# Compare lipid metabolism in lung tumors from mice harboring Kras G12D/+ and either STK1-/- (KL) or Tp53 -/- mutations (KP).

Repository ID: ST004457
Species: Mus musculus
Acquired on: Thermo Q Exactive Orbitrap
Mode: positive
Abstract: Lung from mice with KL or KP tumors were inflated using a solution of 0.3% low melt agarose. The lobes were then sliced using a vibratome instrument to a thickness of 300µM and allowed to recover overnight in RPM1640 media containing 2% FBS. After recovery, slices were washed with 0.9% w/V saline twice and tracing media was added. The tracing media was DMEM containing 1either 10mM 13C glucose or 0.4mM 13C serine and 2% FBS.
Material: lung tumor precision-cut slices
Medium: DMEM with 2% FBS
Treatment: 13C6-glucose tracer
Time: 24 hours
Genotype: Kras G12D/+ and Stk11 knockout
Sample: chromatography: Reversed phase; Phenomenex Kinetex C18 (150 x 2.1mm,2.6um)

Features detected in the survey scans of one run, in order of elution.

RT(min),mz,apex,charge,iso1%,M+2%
11.66,897.765,1.0e6,-,-,-
11.67,1491.108,9.4e6,1,69,35
11.67,794.589,8.7e6,1,49,-
11.67,814.559,8.0e6,1,42,-
11.67,720.495,7.6e6,1,48,-
11.67,608.560,6.2e6,1,39,-
11.67,880.584,5.5e6,1,43,20
11.67,777.564,4.9e6,1,59,-
11.67,664.491,4.3e6,1,40,-
11.67,791.532,3.4e6,1,31,-
11.67,736.584,3.1e6,-,-,-
11.67,1565.127,2.7e6,1,59,57
11.67,655.565,2.6e6,-,-,-
11.67,770.559,2.5e6,-,-,-
11.67,610.567,2.2e6,-,-,-
11.67,667.501,1.6e6,-,-,-
11.67,821.741,1.4e6,-,-,-
11.67,1590.131,1.2e6,-,-,-
11.67,769.597,1.1e6,-,-,-
11.67,889.795,1.1e6,-,-,-
11.67,951.819,9.7e5,-,-,-
11.67,904.591,9.5e5,-,-,-
11.68,696.496,7.4e6,1,56,-
11.68,823.748,4.0e6,-,-,-
11.68,926.807,2.6e6,-,-,-
11.68,818.568,2.4e6,-,-,-
11.68,767.531,2.1e6,-,-,-
11.68,837.594,2.0e6,-,-,-
11.68,678.543,1.9e6,1,39,-
11.68,766.593,1.6e6,-,-,-
11.68,1446.095,1.5e6,-,-,-
11.68,702.506,1.4e6,-,-,-
11.68,746.512,1.4e6,-,-,-
11.68,800.610,1.2e6,-,-,-
11.68,1521.074,1.1e6,-,-,-
11.68,657.235,1.1e6,-,-,-
11.68,658.575,9.5e5,-,-,-
11.69,1538.114,7.1e6,-,-,-
11.69,525.537,5.9e6,1,36,-
11.69,716.558,5.3e6,-,-,-
11.69,543.547,3.6e6,1,56,-
11.69,1542.128,2.8e6,1,58,-
11.69,1470.051,2.2e6,1,103,75
11.69,1509.111,1.8e6,1,95,60
11.69,1463.168,1.7e6,-,-,-
11.69,1429.046,1.0e6,-,-,-
11.69,740.522,5.3e6,1,38,-
11.69,1435.120,5.0e6,1,88,-
11.69,1448.115,4.1e6,1,105,83
11.69,1476.095,2.3e6,1,88,-
11.69,792.565,2.1e6,-,-,-
11.69,1461.131,1.2e6,-,-,-
11.69,1470.192,1.1e6,-,-,-
11.69,723.515,9.3e5,-,-,-
11.70,761.650,5.7e6,1,39,55
11.70,518.492,4.1e6,1,37,-
11.70,754.626,3.3e6,-,-,-
11.70,536.503,2.3e6,1,40,-
11.70,1545.091,1.1e6,-,-,-
11.70,1500.098,9.5e5,-,-,-
11.71,757.636,6.4e6,1,61,-
11.71,755.629,5.6e6,1,68,-
11.71,1485.170,3.8e6,-,-,-
11.71,1522.106,3.4e6,-,-,-
11.71,760.647,2.8e6,-,-,-
11.71,1428.042,2.4e6,-,-,-
11.71,765.664,1.1e6,-,-,-
11.71,1460.158,9.3e5,-,-,-
11.72,1487.176,2.7e6,1,118,-
11.72,1520.134,1.2e6,-,-,-
11.74,759.643,6.2e6,-,-,-
11.76,719.638,3.5e6,-,-,-
11.76,1523.110,2.6e6,1,56,-
11.76,723.651,2.4e6,1,41,-
11.76,1486.173,2.0e6,-,-,-
11.76,729.672,1.9e6,-,-,-
11.76,1502.114,1.2e6,-,-,-
11.76,794.569,3.6e6,-,-,-
11.76,790.574,2.8e6,1,54,-
11.76,725.657,2.7e6,-,-,-
11.76,698.512,2.1e6,-,-,-
11.76,770.510,2.1e6,-,-,-
11.76,1497.211,9.2e5,-,-,-
11.77,739.575,8.0e6,-,-,-
11.77,715.624,3.4e6,1,55,95
11.77,711.610,2.2e6,-,-,-
11.77,723.019,1.8e6,-,-,-
11.77,742.274,1.6e6,-,-,-
11.78,1452.098,7.3e6,-,-,-
11.78,721.643,2.6e6,-,-,-
11.78,727.665,2.0e6,-,-,-
11.78,859.594,1.7e6,-,-,-
11.78,886.785,1.4e6,-,-,-
11.79,927.810,7.7e6,-,-,-
11.79,791.561,6.9e6,-,-,-
11.79,753.623,5.5e6,-,-,-
11.79,856.583,4.5e6,1,53,-
11.79,770.569,3.9e6,1,57,-
11.79,1454.105,3.1e6,1,66,-
11.79,713.617,3.0e6,1,54,-
11.79,929.817,2.8e6,-,-,-
11.79,820.738,2.8e6,-,-,-
11.79,1498.120,1.7e6,-,-,-
11.79,762.600,1.6e6,-,-,-
11.79,773.578,1.1e6,-,-,-
11.80,693.516,5.1e6,1,40,-
11.80,822.599,3.5e6,1,68,-
11.80,549.487,2.0e6,-,-,-
11.80,577.519,1.3e6,-,-,-
11.80,739.508,1.1e6,-,-,-
11.81,840.573,4.6e6,1,47,-
11.81,823.747,4.3e6,1,52,-
11.81,833.588,3.3e6,-,-,-
11.81,1511.150,2.0e6,-,-,-
11.81,795.572,1.8e6,-,-,-
11.81,889.795,1.7e6,-,-,-
11.81,717.562,1.6e6,-,-,-
11.81,769.556,1.2e6,-,-,-
11.81,762.526,1.1e6,-,-,-
11.82,717.590,6.0e6,1,57,-
11.82,928.814,5.3e6,-,-,-
11.82,1550.160,2.7e6,1,143,-
11.83,1512.100,7.2e6,1,100,-
11.83,818.608,7.2e6,-,-,-
11.83,816.602,5.7e6,-,-,-
11.83,1496.067,3.7e6,1,114,-
11.83,704.558,2.8e6,-,-,-
11.83,1625.173,2.5e6,-,-,-
11.83,1562.112,1.8e6,1,93,-
11.83,831.564,1.1e6,-,-,-
11.83,817.605,7.3e6,-,-,-
11.83,815.597,4.6e6,-,-,-
11.83,825.631,3.4e6,-,-,-
11.83,1627.184,2.5e6,-,-,-
11.83,1512.153,1.9e6,-,-,-
11.83,814.574,1.4e6,-,-,-
11.84,1453.102,7.0e6,-,-,-
11.84,1629.188,3.1e6,-,-,-
11.84,737.611,1.6e6,-,-,-
11.84,735.603,1.4e6,-,-,-
11.84,1599.167,1.4e6,-,-,-
11.85,1601.177,2.3e6,1,77,-
11.85,776.561,1.2e6,-,-,-
11.86,804.551,4.7e6,1,54,-
11.86,1570.083,3.5e6,1,104,72
11.86,1582.190,2.1e6,1,101,-
11.87,793.606,5.6e6,-,-,-
11.87,798.622,4.6e6,-,-,-
11.87,791.598,4.5e6,1,81,-
11.87,769.538,3.6e6,-,-,-
11.87,731.590,1.5e6,-,-,-
11.88,795.612,7.6e6,1,66,-
11.88,799.625,6.4e6,1,36,40
11.88,788.588,6.0e6,-,-,-
11.88,794.608,5.3e6,-,-,-
11.88,1485.138,1.3e6,-,-,-
11.88,623.503,1.2e6,-,-,-
11.89,1546.084,7.9e6,1,97,-
11.89,1472.107,3.4e6,1,114,-
11.89,1574.162,2.4e6,1,95,99
11.90,797.619,8.5e6,-,-,-
11.90,1549.094,6.8e6,1,79,-
11.90,1482.128,3.4e6,1,74,-
11.90,733.594,1.2e6,-,-,-
11.90,767.598,7.4e6,-,-,-
11.90,1527.167,3.5e6,1,98,-
11.90,1551.166,3.3e6,1,124,-
11.90,790.595,3.0e6,-,-,-
11.90,1537.136,1.5e6,-,-,-
11.91,1504.073,1.6e6,1,96,-
11.92,768.602,7.1e6,-,-,-
11.92,777.633,6.7e6,1,31,-
11.92,1448.106,4.2e6,1,99,-
11.92,866.626,1.2e6,-,-,-
11.93,1480.075,3.2e6,1,136,-
11.93,768.581,2.1e6,1,51,-
11.93,778.572,1.7e6,-,-,-
11.93,780.574,1.6e6,1,79,-
11.93,816.590,1.5e6,1,67,-
11.94,1524.149,3.5e6,-,-,-
11.94,746.512,1.9e6,-,-,-
11.94,1504.035,1.5e6,1,107,-
11.95,1462.025,1.8e6,-,-,-
11.95,724.548,8.7e5,-,-,-
11.96,842.626,4.0e6,-,-,-
11.96,752.563,2.6e6,-,-,-
11.96,753.566,2.4e6,-,-,-
11.96,702.592,2.0e6,-,-,-
11.96,1449.070,1.8e6,-,-,-
11.96,738.505,1.8e6,-,-,-
11.96,648.496,1.7e6,-,-,-
11.96,1512.134,1.5e6,-,-,-
11.96,1506.087,1.4e6,1,81,-
11.96,750.557,1.4e6,-,-,-
11.96,749.553,1.3e6,-,-,-
11.96,844.632,9.0e5,-,-,-
11.97,1456.036,5.2e6,1,116,53
11.97,1480.035,5.0e6,1,98,61
11.97,772.527,4.9e6,1,45,-
11.97,1474.124,4.3e6,-,-,-
11.97,755.575,4.0e6,1,36,60
11.97,1472.068,2.8e6,1,65,-
11.97,1424.103,2.4e6,1,64,-
11.97,779.573,1.7e6,-,-,-
11.97,751.559,1.7e6,-,-,-
11.97,701.588,1.5e6,-,-,-
11.97,602.513,1.3e6,-,-,-
11.97,1530.088,1.3e6,-,-,-
11.97,707.608,1.2e6,-,-,-
11.97,711.622,1.1e6,-,-,-
11.97,1488.041,1.0e6,-,-,-
11.97,731.542,9.9e5,-,-,-
11.97,763.507,9.6e5,-,-,-
11.97,734.511,8.8e5,-,-,-
11.97,575.503,4.1e6,1,44,-
11.97,599.503,4.0e6,1,47,-
11.97,1572.100,2.2e6,1,99,-
11.97,698.579,1.8e6,-,-,-
11.97,700.586,1.7e6,-,-,-
11.97,841.577,1.5e6,-,-,-
11.97,709.616,1.3e6,-,-,-
11.97,717.643,1.1e6,-,-,-
11.98,704.599,3.3e6,1,38,-
11.98,882.600,2.7e6,1,75,-
11.98,843.629,2.5e6,-,-,-
11.98,1432.036,2.2e6,1,106,-
11.98,1448.066,1.8e6,-,-,-
11.98,1464.041,1.8e6,1,67,-
11.98,750.533,1.5e6,-,-,-
11.98,1644.174,1.5e6,-,-,-
11.98,727.558,1.3e6,-,-,-
11.99,1504.132,7.5e6,1,106,52
11.99,1548.095,5.6e6,-,-,-
11.99,754.574,4.5e6,-,-,-
11.99,1615.150,4.2e6,-,-,-
11.99,731.573,2.8e6,-,-,-
11.99,730.571,2.5e6,-,-,-
11.99,928.815,2.3e6,-,-,-
11.99,762.505,2.2e6,-,-,-
11.99,800.579,2.0e6,-,-,-
11.99,710.512,2.0e6,1,57,-
11.99,822.632,1.7e6,-,-,-
11.99,703.596,1.7e6,-,-,-
11.99,706.607,1.6e6,-,-,-
11.99,1531.054,1.5e6,-,-,-
11.99,713.630,1.2e6,-,-,-
11.99,728.562,1.2e6,-,-,-
11.99,763.626,1.1e6,-,-,-
11.99,1640.160,1.1e6,1,114,-
11.99,781.621,9.7e5,-,-,-
12.00,793.547,9.0e6,1,52,17
12.00,1528.127,5.5e6,1,69,-
12.00,727.537,2.9e6,-,-,-
12.00,729.566,2.4e6,-,-,-
12.00,1506.049,2.2e6,-,-,-
12.00,820.624,1.9e6,-,-,-
12.00,1559.168,1.4e6,-,-,-
12.00,748.606,1.1e6,-,-,-
12.00,1462.084,9.3e5,1,140,-
12.01,1554.145,6.8e6,1,63,42
12.01,768.589,6.1e6,1,40,-
12.01,718.564,5.1e6,-,-,-
12.01,742.573,4.6e6,1,52,-
12.01,830.567,3.3e6,1,52,-
12.01,926.808,2.5e6,-,-,-
12.01,698.511,2.3e6,1,54,-
12.01,823.634,2.2e6,1,59,-
12.01,757.607,1.9e6,-,-,-
12.01,1438.121,1.1e6,-,-,-
12.01,889.795,1.1e6,-,-,-
12.01,756.603,1.1e6,-,-,-
12.01,739.577,9.4e5,-,-,-
12.01,887.788,8.9e5,-,-,-
12.02,1598.116,1.3e6,1,85,-
12.02,1485.059,1.3e6,1,94,-
12.02,712.528,1.2e6,-,-,-
12.03,1571.167,6.8e6,1,67,38
12.03,1530.143,5.6e6,1,95,51
12.03,1551.112,5.0e6,1,72,70
12.03,1574.112,3.1e6,1,108,59
12.03,1507.051,2.0e6,-,-,-
12.03,817.613,1.5e6,-,-,-
12.03,1535.168,1.4e6,-,-,-
12.03,867.816,1.4e6,-,-,-
12.03,755.600,1.2e6,-,-,-
12.03,754.595,9.5e5,-,-,-
12.03,765.562,8.8e5,-,-,-
12.03,929.818,8.8e5,-,-,-
12.04,924.801,7.3e6,1,67,-
12.04,927.811,4.9e6,-,-,-
12.04,1475.127,4.7e6,-,-,-
12.04,861.610,2.6e6,1,59,-
12.04,1499.129,2.5e6,-,-,-
12.04,1532.065,1.8e6,1,91,51
12.04,1462.122,1.6e6,1,97,-
12.04,1513.101,1.5e6,-,-,-
12.04,705.526,1.4e6,-,-,-
12.04,1560.185,1.0e6,-,-,-
12.04,605.550,1.0e6,-,-,-
12.04,1433.078,9.3e5,-,-,-
12.04,856.775,8.9e5,-,-,-
12.04,840.574,3.1e6,-,-,-
12.04,750.544,2.6e6,-,-,-
12.04,944.770,2.5e6,1,65,-
12.04,906.791,2.4e6,1,73,-
12.04,950.816,2.3e6,1,53,-
12.04,788.520,1.9e6,1,39,-
12.04,836.544,1.9e6,1,73,-
12.04,974.817,1.8e6,1,81,-
12.04,859.653,1.7e6,1,69,-
12.04,823.748,1.4e6,-,-,-
12.04,886.785,1.3e6,-,-,-
12.04,868.642,1.1e6,-,-,-
12.04,1456.075,1.0e6,-,-,-
12.05,870.754,2.4e6,1,82,-
12.05,1464.140,2.4e6,-,-,-
12.05,812.543,2.2e6,-,-,-
12.05,625.519,2.0e6,1,60,-
12.05,720.609,1.6e6,-,-,-
12.05,723.592,1.5e6,-,-,-
12.05,977.827,1.4e6,1,74,-
12.05,953.827,1.1e6,-,-,-
12.05,847.637,1.0e6,-,-,-
12.05,726.602,1.0e6,-,-,-
12.05,865.795,9.7e5,-,-,-
12.06,796.584,8.5e6,1,58,19
12.06,858.600,7.0e6,1,55,29
12.06,1476.135,6.6e6,1,75,-
12.06,709.551,5.0e6,1,46,-
12.06,774.543,3.7e6,1,40,-
12.06,873.764,3.5e6,1,55,-
12.06,704.522,3.1e6,-,-,-
12.06,1434.126,2.9e6,1,68,-
12.06,1498.125,2.9e6,-,-,-
12.06,522.597,2.5e6,1,45,-
12.06,754.536,2.3e6,-,-,-
12.06,601.519,1.8e6,-,-,-
12.06,1440.042,1.7e6,1,106,-
12.06,704.559,1.6e6,-,-,-
12.06,1508.062,1.6e6,1,115,-
12.06,799.595,1.5e6,-,-,-
12.06,730.615,1.5e6,-,-,-
12.06,851.651,1.3e6,-,-,-
12.06,868.821,1.3e6,-,-,-
12.06,1432.074,1.2e6,-,-,-
12.06,778.538,9.1e5,-,-,-
12.07,947.780,4.7e6,1,51,17
12.07,1548.135,2.3e6,1,102,-
12.07,740.556,1.9e6,1,56,-
12.07,803.649,1.4e6,-,-,-
12.07,727.605,1.3e6,-,-,-
12.07,818.604,1.3e6,-,-,-
12.07,714.619,1.2e6,1,50,-
12.07,819.607,1.2e6,-,-,-
12.07,1537.137,1.0e6,-,-,-
12.08,837.610,6.0e6,1,41,31
12.08,773.588,5.5e6,1,39,-
12.08,1574.150,5.1e6,1,114,51
12.08,1508.140,4.3e6,1,103,56
12.08,1436.141,3.3e6,1,67,35
12.08,902.808,3.1e6,-,-,-
12.08,780.590,2.1e6,1,74,-
12.08,729.612,1.7e6,-,-,-
12.08,1522.119,1.6e6,1,130,-
12.08,736.529,1.5e6,-,-,-
12.08,1598.149,1.5e6,1,129,-
12.08,1460.100,1.3e6,-,-,-
12.08,794.619,1.3e6,-,-,-
12.08,853.659,1.2e6,-,-,-
12.08,1483.143,1.1e6,-,-,-
12.08,533.492,9.8e5,-,-,-
12.08,849.644,9.7e5,-,-,-
12.08,1457.080,8.9e5,-,-,-
12.09,1450.122,7.8e6,1,80,-
12.09,1480.130,3.9e6,1,103,-
12.09,799.636,3.0e6,1,65,79
12.09,823.593,2.2e6,-,-,-
12.09,1580.140,1.7e6,1,78,-
12.09,796.625,1.6e6,-,-,-
12.09,788.543,1.6e6,-,-,-
12.09,1573.136,1.4e6,-,-,-
12.09,1426.117,1.4e6,-,-,-
12.09,793.614,1.3e6,-,-,-
12.09,807.636,9.4e5,-,-,-
12.09,906.821,9.2e5,-,-,-
12.09,816.553,8.9e5,-,-,-
12.10,538.519,9.4e6,1,40,-
12.10,1476.098,4.6e6,1,82,-
12.10,1408.074,4.3e6,1,84,53
12.10,1440.099,1.9e6,1,73,-
12.10,1465.171,3.7e6,1,117,57
12.10,1533.197,1.5e6,1,78,93
12.10,706.574,1.4e6,-,-,-
12.11,676.528,2.4e6,1,35,-
12.11,1464.176,1.5e6,-,-,-
12.13,1503.247,1.6e6,1,80,-
12.13,769.686,1.1e6,-,-,-
12.13,724.999,1.1e6,-,-,-
12.14,677.532,1.0e6,-,-,-
12.15,607.508,1.5e6,-,-,-
